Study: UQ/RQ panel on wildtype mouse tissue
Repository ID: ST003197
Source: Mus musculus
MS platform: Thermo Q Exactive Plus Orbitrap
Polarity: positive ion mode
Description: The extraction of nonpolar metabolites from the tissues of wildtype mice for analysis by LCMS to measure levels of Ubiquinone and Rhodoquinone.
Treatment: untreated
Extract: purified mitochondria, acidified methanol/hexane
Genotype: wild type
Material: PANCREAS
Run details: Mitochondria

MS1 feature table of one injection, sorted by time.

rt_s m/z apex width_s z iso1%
101 798.588 3.4e4 2 - -
101 828.513 3.4e4 4 - -
102 709.519 2.3e4 3 - -
102 690.536 5.3e4 2 - -
102 878.567 2.9e4 3 - -
102 843.522 2.2e4 4 - -
102 714.610 4.6e4 2 - -
102 707.512 2.3e4 2 - -
103 688.540 2.4e4 1 - -
103 930.596 2.1e4 4 - -
103 850.496 2.2e4 5 - -
103 876.545 4.4e4 5 - -
103 748.037 3.3e4 3 - -
103 826.551 2.3e4 3 - -
104 815.543 3.9e4 2 - -
104 862.530 3.3e4 13 - -
104 877.550 2.6e4 3 - -
104 944.477 4.6e4 15 - -
104 843.525 2.8e4 2 - -
105 834.249 2.3e4 1 - -
105 815.553 3.8e4 1 - -
105 644.508 2.6e4 5 - -
105 798.609 3.5e4 2 - -
106 829.525 2.8e4 6 - -
106 901.546 2.1e4 2 - -
106 726.025 3.4e4 3 - -
106 884.511 3.3e4 20 - -
106 829.537 2.6e4 2 - -
106 636.325 2.4e4 4 - -
106 926.520 6.5e4 16 - -
107 874.490 4.0e4 6 - -
107 861.503 3.7e4 8 - -
107 945.479 3.3e4 8 - -
107 665.464 2.4e4 7 - -
107 704.551 2.2e4 14 - -
107 930.602 2.2e4 3 - -
107 824.609 2.1e4 5 - -
107 828.521 5.1e4 6 - -
107 842.513 7.9e4 8 1 52
107 922.720 4.7e4 4 - -
